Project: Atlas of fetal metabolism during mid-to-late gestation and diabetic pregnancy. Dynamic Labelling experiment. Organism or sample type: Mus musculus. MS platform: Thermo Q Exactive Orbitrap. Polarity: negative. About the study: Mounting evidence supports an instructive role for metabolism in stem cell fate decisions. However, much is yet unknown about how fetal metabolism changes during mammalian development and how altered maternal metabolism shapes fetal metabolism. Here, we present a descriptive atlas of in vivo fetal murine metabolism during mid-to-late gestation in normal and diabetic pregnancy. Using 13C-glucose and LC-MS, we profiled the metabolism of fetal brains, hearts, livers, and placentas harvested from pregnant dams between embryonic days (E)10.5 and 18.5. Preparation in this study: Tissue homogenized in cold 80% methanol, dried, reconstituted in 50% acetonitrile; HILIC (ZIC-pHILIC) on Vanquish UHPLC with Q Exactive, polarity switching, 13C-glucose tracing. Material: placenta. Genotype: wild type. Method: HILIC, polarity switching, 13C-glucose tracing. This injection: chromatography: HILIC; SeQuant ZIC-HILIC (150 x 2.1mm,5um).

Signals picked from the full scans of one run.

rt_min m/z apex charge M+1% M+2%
9.78 116.9813 1.0e5 - - -
9.78 96.9550 8.6e4 - - -
9.78 332.0292 8.5e4 - - -
9.78 366.9349 8.1e4 - - -
9.78 246.0607 7.0e4 - - -
9.78 478.0853 5.7e4 - - -
9.78 262.9619 5.1e4 - - -
9.78 333.0267 4.6e4 - - -
9.78 158.0806 4.4e4 - - -
9.78 340.9386 3.7e4 - - -
9.78 791.0672 3.3e4 - - -
9.78 152.5329 3.1e4 - - -
9.78 422.0858 3.0e4 - - -
9.78 96.9539 2.9e4 - - -
9.78 791.0291 2.8e4 - - -
9.78 229.9507 2.8e4 - - -
9.78 476.0689 2.3e4 - - -
9.78 149.0453 1.9e4 - - -
9.78 136.9898 1.8e4 - - -
9.78 297.2421 1.2e4 - - -
9.83 753.0734 1.9e5 1 34 19
9.83 677.0875 1.6e5 1 23 -
9.83 667.0616 1.4e5 1 51 47
9.83 649.0974 1.2e5 1 26 -
9.83 296.0622 1.1e5 - - -
9.83 775.0560 1.1e5 1 29 -
9.83 275.0872 9.1e4 - - -
9.83 138.9691 8.7e4 - - -
9.83 254.0770 5.8e4 - - -
9.83 152.7866 5.3e4 - - -
9.83 318.0927 5.1e4 - - -
9.83 797.0383 4.9e4 - - -
9.83 671.0791 4.7e4 - - -
9.83 610.0539 4.2e4 - - -
9.83 307.0788 4.1e4 - - -
9.83 693.0628 3.9e4 - - -
9.83 326.0415 3.7e4 - - -
9.83 143.0445 3.6e4 - - -
9.83 699.0713 3.2e4 - - -
9.83 482.2596 3.2e4 - - -
9.83 297.0813 3.2e4 - - -
9.83 769.0477 3.1e4 - - -
9.83 291.0819 3.0e4 - - -
9.83 254.9900 2.9e4 - - -
9.83 747.0656 2.9e4 - - -
9.83 228.0500 2.7e4 - - -
9.83 822.2283 2.6e4 - - -
9.83 155.0444 2.1e4 - - -
9.83 215.0547 2.0e4 - - -
9.83 250.1436 2.0e4 - - -
9.83 340.0424 2.0e4 - - -
9.83 239.0583 1.6e4 - - -
9.83 199.1325 1.2e4 - - -
9.83 111.0548 9.9e3 - - -
9.88 319.5649 1.6e5 2 20 -
9.88 96.9619 1.2e5 - - -
9.88 162.9561 7.1e4 - - -
9.88 276.5568 4.8e4 - - -
9.88 873.0254 4.3e4 - - -
9.88 171.0758 3.1e4 - - -
9.88 398.0141 2.4e4 - - -
9.88 831.0576 2.3e4 - - -
9.88 158.1251 2.0e4 - - -
9.88 380.0136 1.9e4 - - -
9.88 819.0189 1.9e4 - - -
9.88 269.2474 1.6e4 - - -
9.88 91.9198 1.6e4 - - -
9.88 199.0055 1.5e4 - - -
9.88 199.0962 1.4e4 - - -
9.88 119.0235 1.4e4 - - -
9.88 133.0392 1.4e4 - - -
9.88 160.0500 1.2e4 - - -
9.94 158.9329 2.1e5 - - -
9.94 194.9353 1.9e5 - - -
9.94 97.9579 1.4e5 - - -
9.94 260.8722 1.4e5 - - -
9.94 238.8900 1.3e5 - - -
9.94 336.8571 1.1e5 - - -
9.94 218.9038 9.0e4 - - -
9.94 253.9130 8.5e4 - - -
9.94 330.8903 8.2e4 - - -
9.94 395.0859 8.0e4 - - -
9.94 325.5182 7.5e4 - - -
9.94 254.9101 7.1e4 - - -
9.94 134.9144 6.8e4 - - -
9.94 270.9241 6.1e4 - - -
9.94 358.8390 6.1e4 - - -
9.94 652.0430 6.1e4 - - -
9.94 348.9008 5.8e4 - - -
9.94 308.0466 5.7e4 - - -
9.94 175.9354 5.4e4 - - -
9.94 176.9321 5.3e4 - - -
9.94 232.8820 5.2e4 - - -
9.94 925.2318 5.1e4 - - -
9.94 238.8994 5.0e4 - - -
9.94 254.9025 4.9e4 - - -
9.94 120.9362 4.8e4 - - -
9.94 139.0384 4.0e4 - - -
9.94 218.9430 3.8e4 - - -
9.94 336.8671 3.5e4 - - -
